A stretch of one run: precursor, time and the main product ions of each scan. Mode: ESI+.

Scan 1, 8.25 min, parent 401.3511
<mz>97.0701 109.0701 109.1065 121.1062 123.0853 135.1215 147.1209 177.1314 299.2409 383.3336</mz>
<relInt>64 100 10 11 19 10 8 9 15 26</relInt>

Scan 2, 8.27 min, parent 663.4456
<mz>117.0955 175.1372 233.1774 375.1993 389.2544 433.2443 447.2954 549.3276 607.3649 661.4644</mz>
<relInt>100 65 26 26 43 48 35 40 30 46</relInt>

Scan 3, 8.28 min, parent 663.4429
<mz>103.0436 117.0955 175.1379 233.1782 375.2001 433.2448 491.2883 549.3238 634.4294 661.4653</mz>
<relInt>35 100 61 44 42 55 35 55 35 86</relInt>

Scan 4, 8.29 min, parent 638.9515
<mz>108.0929 117.0960 157.1271 175.1373 233.1782 331.2157 447.2613 563.3649 612.4151 621.3882</mz>
<relInt>22 68 37 100 38 22 24 22 27 23</relInt>

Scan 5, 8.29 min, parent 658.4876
<mz>87.0496 103.0452 117.0957 157.1074 157.1274 175.1374 233.1762 313.2000 656.4426 656.9412</mz>
<relInt>8 10 32 6 8 18 13 9 100 72</relInt>

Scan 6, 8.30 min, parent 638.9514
<mz>117.0592 117.0961 175.1364 233.1797 389.2201 389.2534 447.2628 612.4152 612.9174 621.3866</mz>
<relInt>42 100 72 39 37 40 39 45 35 36</relInt>

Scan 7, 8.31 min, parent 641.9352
<mz>117.0599 117.0954 157.1097 175.1376 389.2202 389.2524 447.2603 447.2894 612.4135 621.3836</mz>
<relInt>53 100 57 85 73 75 69 66 84 53</relInt>

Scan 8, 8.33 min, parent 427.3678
<mz>81.0759 135.1245 149.0999 165.0952 166.1009 177.0940 189.0930 191.1108 205.1250 219.1411</mz>
<relInt>7 5 15 100 11 10 5 7 22 9</relInt>

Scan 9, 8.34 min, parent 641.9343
<mz>117.0594 117.0950 175.1384 389.2220 389.2491 447.2599 505.2985 563.3403 612.4116 621.3845</mz>
<relInt>33 100 56 48 42 42 48 43 38 40</relInt>

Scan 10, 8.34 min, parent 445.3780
<mz>149.1013 165.0939 166.0989 177.0952 191.1108 203.1126 205.1252 219.1391 245.1601 427.3607</mz>
<relInt>10 100 18 13 11 12 25 7 8 12</relInt>

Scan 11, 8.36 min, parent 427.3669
<mz>137.1017 149.1001 163.1160 165.0956 166.0997 175.1149 177.0956 191.1100 203.1103 205.1256</mz>
<relInt>5 18 7 100 12 5 13 14 9 14</relInt>

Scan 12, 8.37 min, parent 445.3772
<mz>149.1017 163.1152 165.0954 166.0991 177.0955 191.1095 203.1108 205.1286 219.1443 231.1406</mz>
<relInt>9 8 100 16 21 9 10 18 10 8</relInt>

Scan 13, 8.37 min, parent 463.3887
<mz>149.1015 165.0954 166.0991 177.0951 191.1110 203.1105 205.1262 231.1424 427.3596 428.3624</mz>
<relInt>10 100 11 15 14 12 19 11 25 10</relInt>

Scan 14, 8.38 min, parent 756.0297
<mz>87.0490 99.0862 108.0913 117.0959 157.1269 175.1371 186.1265 233.1787 739.4413 752.5035</mz>
<relInt>20 24 19 100 27 71 23 37 23 44</relInt>

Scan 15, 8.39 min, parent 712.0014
<mz>87.0494 103.0442 108.0919 115.0800 117.0962 157.1258 175.1373 186.1288 233.1780 709.4304</mz>
<relInt>24 24 27 28 100 27 67 28 33 31</relInt>

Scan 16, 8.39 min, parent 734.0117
<mz>99.0849 108.0901 115.0805 117.0956 157.1093 175.1368 233.1788 306.2809 389.2513 579.3397</mz>
<relInt>30 30 48 100 40 81 48 28 34 31</relInt>

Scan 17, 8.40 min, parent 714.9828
<mz>117.0963 157.1074 157.1259 175.1360 186.1255 233.1780 389.2537 419.2270 447.2946 535.3122</mz>
<relInt>100 39 42 88 44 42 49 44 42 42</relInt>

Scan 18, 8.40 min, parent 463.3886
<mz>149.1000 163.1139 165.0951 166.0991 177.0958 191.1093 205.1259 219.1419 427.3598 428.3622</mz>
<relInt>15 8 100 13 13 9 12 9 29 7</relInt>

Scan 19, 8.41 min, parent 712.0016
<mz>103.0437 117.0960 157.1271 175.1366 233.1779 389.2531 419.2302 447.2924 477.2659 709.4401</mz>
<relInt>26 100 44 85 34 35 26 27 29 40</relInt>

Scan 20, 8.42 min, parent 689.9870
<mz>99.0854 103.0447 108.0905 117.0950 157.1270 175.1375 375.2003 491.2815 549.3303 665.4094</mz>
<relInt>36 43 51 100 38 71 29 37 30 29</relInt>

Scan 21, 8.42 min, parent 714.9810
<mz>117.0956 175.1367 233.1774 313.1988 419.2235 447.2958 477.2660 593.3537 651.3919 709.4370</mz>
<relInt>100 65 32 33 34 40 31 31 41 38</relInt>

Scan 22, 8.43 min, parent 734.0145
<mz>99.0846 103.0441 115.0803 117.0951 157.1223 175.1366 233.1778 306.2819 730.4893 730.9940</mz>
<relInt>28 29 22 100 35 69 31 43 56 27</relInt>

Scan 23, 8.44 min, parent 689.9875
<mz>99.0856 103.0441 115.0806 117.0961 157.1255 175.1357 233.1789 433.2445 607.3668 665.4108</mz>
<relInt>26 42 26 100 30 77 34 32 35 36</relInt>

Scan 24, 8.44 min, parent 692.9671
<mz>117.0963 157.1084 175.1375 233.1777 389.2538 433.2429 447.2945 549.3291 607.3675 665.4071</mz>
<relInt>100 39 59 45 48 42 50 43 38 45</relInt>

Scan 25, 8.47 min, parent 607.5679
<mz>135.1212 149.1372 189.1676 203.1827 205.1982 243.2137 257.2300 285.2614 369.3549 370.3574</mz>
<relInt>11 15 13 11 13 10 13 13 100 33</relInt>

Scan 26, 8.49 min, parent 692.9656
<mz>117.0958 131.0757 133.0912 175.1366 233.1793 331.2094 433.2444 447.2930 549.3253 607.3641</mz>
<relInt>100 42 58 56 51 32 33 36 37 33</relInt>

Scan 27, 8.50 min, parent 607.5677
<mz>135.1219 149.1377 189.1680 203.1835 205.1990 217.1999 257.2293 285.2623 369.3545 370.3594</mz>
<relInt>13 15 12 12 11 11 15 13 100 28</relInt>

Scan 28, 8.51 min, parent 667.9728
<mz>99.0854 117.0954 175.1373 233.1793 389.2181 389.2536 563.3436 621.3815 665.0987 665.4311</mz>
<relInt>38 100 85 47 37 34 48 51 40 53</relInt>

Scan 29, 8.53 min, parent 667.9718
<mz>117.0958 175.1374 233.1786 389.2525 447.2578 505.3022 563.3429 664.7628 665.0966 665.4363</mz>
<relInt>100 67 46 34 38 33 33 57 53 46</relInt>

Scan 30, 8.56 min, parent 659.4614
<mz>115.0792 117.0959 157.1283 175.1362 233.1783 313.2021 447.2585 447.2984 621.3892 657.4393</mz>
<relInt>34 100 39 78 33 30 35 30 31 38</relInt>

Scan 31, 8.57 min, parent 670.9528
<mz>117.0583 117.0954 157.1264 175.1374 313.2036 331.2128 389.2544 447.2603 621.3813 669.4261</mz>
<relInt>48 100 34 91 40 34 48 44 35 46</relInt>

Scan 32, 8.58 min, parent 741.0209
<mz>99.0855 108.0902 115.0797 117.0954 157.1255 175.1366 186.1277 233.1787 389.2514 447.2956</mz>
<relInt>29 29 26 100 30 65 29 40 31 28</relInt>

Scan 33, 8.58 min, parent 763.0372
<mz>99.0855 103.0447 108.0908 115.0804 117.0960 157.1272 175.1359 233.1792 447.2925 759.5097</mz>
<relInt>49 36 44 43 93 44 100 58 37 39</relInt>

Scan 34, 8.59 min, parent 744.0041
<mz>117.0953 157.1087 175.1367 186.1285 233.1784 389.2524 447.2907 535.3072 651.3916 709.4310</mz>
<relInt>100 41 88 49 46 47 59 38 33 40</relInt>

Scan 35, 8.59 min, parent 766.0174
<mz>117.0954 157.1093 157.1249 175.1373 186.1285 233.1770 389.2535 405.2141 447.2927 637.3784</mz>
<relInt>100 41 46 90 36 40 45 44 70 35</relInt>

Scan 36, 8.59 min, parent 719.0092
<mz>103.0446 115.0806 117.0957 157.1279 175.1368 186.1279 233.1772 389.2506 491.2815 549.3278</mz>
<relInt>25 22 100 25 56 23 33 21 25 21</relInt>

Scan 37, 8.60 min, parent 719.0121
<mz>99.0856 103.0436 108.0905 115.0798 117.0956 157.1250 175.1370 233.1775 447.2945 607.3647</mz>
<relInt>35 25 23 31 100 27 59 37 23 26</relInt>

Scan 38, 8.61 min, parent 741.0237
<mz>99.0849 115.0798 117.0953 157.1260 175.1375 233.1768 389.2541 447.2916 505.3380 737.5013</mz>
<relInt>24 32 100 35 72 40 41 31 36 32</relInt>

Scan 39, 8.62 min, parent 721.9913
<mz>103.0442 117.0951 157.1085 157.1261 175.1366 233.1788 389.2495 433.2409 607.3688 665.4073</mz>
<relInt>47 100 58 53 78 62 58 54 49 52</relInt>

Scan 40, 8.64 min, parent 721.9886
<mz>117.0954 175.1367 186.1272 389.2537 433.2399 447.2960 491.2887 549.3207 607.3679 665.4067</mz>
<relInt>100 82 37 49 46 39 43 48 38 43</relInt>

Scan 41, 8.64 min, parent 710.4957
<mz>87.0492 99.0860 103.0439 115.0802 117.0961 133.0905 157.1254 175.1371 233.1764 665.4111</mz>
<relInt>31 39 29 34 100 31 31 72 29 34</relInt>

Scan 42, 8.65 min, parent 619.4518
<mz>87.0489 99.0861 115.0792 117.0958 133.0904 157.1249 175.1374 447.2931 505.3322 597.3454</mz>
<relInt>32 42 40 100 34 38 81 33 34 31</relInt>

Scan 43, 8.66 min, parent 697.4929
<mz>87.0490 99.0835 115.0797 117.0591 117.0955 133.0899 157.1275 175.1373 233.1793 679.4274</mz>
<relInt>39 32 30 23 100 40 46 65 30 24</relInt>

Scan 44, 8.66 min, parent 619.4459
<mz>87.0491 115.0784 117.0959 133.0887 175.1366 233.1767 389.2526 447.2932 505.3383 539.3048</mz>
<relInt>36 34 100 50 56 45 46 57 41 40</relInt>

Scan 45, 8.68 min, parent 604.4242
<mz>89.0659 117.0951 133.0905 175.1378 177.1188 313.2023 389.2521 437.2365 447.2939 505.3336</mz>
<relInt>46 100 87 89 50 45 57 52 56 61</relInt>

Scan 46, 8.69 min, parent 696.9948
<mz>99.0855 115.0798 117.0588 117.0957 157.1260 175.1366 233.1787 389.2182 389.2515 447.2594</mz>
<relInt>31 23 36 100 27 68 37 23 27 28</relInt>

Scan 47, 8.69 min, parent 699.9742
<mz>99.0859 117.0588 117.0963 175.1372 389.2192 389.2538 447.2582 505.3372 563.3433 621.3856</mz>
<relInt>40 41 100 69 38 51 52 39 51 45</relInt>

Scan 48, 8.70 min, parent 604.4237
<mz>117.0956 133.0903 175.1378 177.1157 331.2136 389.2536 437.2381 447.2938 505.3388 553.3179</mz>
<relInt>100 54 49 39 43 62 38 60 50 38</relInt>

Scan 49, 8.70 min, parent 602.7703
<mz>117.0962 175.1384 233.1772 331.2101 389.2527 437.2373 447.2953 505.3365 553.3222 563.3782</mz>
<relInt>100 90 46 45 75 46 80 58 47 46</relInt>

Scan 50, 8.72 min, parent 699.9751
<mz>117.0962 157.1245 175.1378 233.1773 389.2188 389.2502 447.2903 563.3398 621.3855 679.4282</mz>
<relInt>100 42 82 37 34 41 57 31 39 44</relInt>

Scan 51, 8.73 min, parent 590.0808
<mz>117.0958 133.0914 175.1386 389.2562 393.2135 447.2967 505.3430 509.2923 527.3338 567.3350</mz>
<relInt>100 37 56 69 51 60 47 39 36 45</relInt>

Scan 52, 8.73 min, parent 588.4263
<mz>117.0966 133.0905 175.1371 313.2031 389.2561 393.2118 447.2937 505.3403 563.3824 567.3395</mz>
<relInt>100 47 60 36 63 50 69 43 39 41</relInt>

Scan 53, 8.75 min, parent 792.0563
<mz>103.0453 115.0813 117.0958 157.1092 157.1269 175.1373 186.1277 233.1792 579.3347 695.4207</mz>
<relInt>32 31 100 26 39 83 27 54 25 32</relInt>

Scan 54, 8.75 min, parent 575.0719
<mz>89.0654 117.0968 157.1259 175.1360 331.2126 389.2537 447.2937 505.3354 523.3101 573.4212</mz>
<relInt>34 100 37 53 37 43 50 60 45 36</relInt>

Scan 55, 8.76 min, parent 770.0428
<mz>115.0802 117.0959 157.1098 157.1248 175.1366 186.1278 233.1779 447.2941 651.3940 767.4759</mz>
<relInt>31 100 43 40 83 33 49 35 31 32</relInt>

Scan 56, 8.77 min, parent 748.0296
<mz>99.0858 117.0950 157.1260 175.1371 233.1781 389.2528 744.8466 745.1815 745.5145 745.8463</mz>
<relInt>43 81 49 100 43 48 90 93 75 43</relInt>

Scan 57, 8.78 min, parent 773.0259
<mz>99.0858 117.0958 157.1095 175.1378 186.1275 233.1802 389.2536 651.3883 709.4341 767.4747</mz>
<relInt>48 100 44 69 49 44 61 40 39 41</relInt>

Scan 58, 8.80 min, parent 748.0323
<mz>87.0503 99.0852 117.0956 157.1272 175.1369 186.1280 389.2513 744.8467 745.1852 745.5144</mz>
<relInt>34 34 100 43 89 39 37 65 72 56</relInt>

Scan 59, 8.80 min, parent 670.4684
<mz>117.0956 157.1077 175.1364 186.1291 233.1776 389.2532 447.2946 505.3364 563.3745 621.4190</mz>
<relInt>80 47 82 51 41 97 100 96 61 64</relInt>

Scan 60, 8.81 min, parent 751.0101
<mz>117.0959 175.1381 389.2524 433.2445 447.2937 549.3234 723.4494 747.4891 747.8231 748.1594</mz>
<relInt>100 66 45 48 39 39 40 50 71 46</relInt>

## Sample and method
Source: Mus musculus
Acquired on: impact
Material: feces
Health: Chagas disease (infected)
Method: LC-MS C18 positive ESI, maXis Impact
Time: day 24 post-infection
Extract: 50% methanol
Treatment: Trypanosoma cruzi infection (CL+Luc)
Infection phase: post
Latitude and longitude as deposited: 32.84 N, 117.26 W
Tags: Chagas, fecal, Trypanosoma cruzi
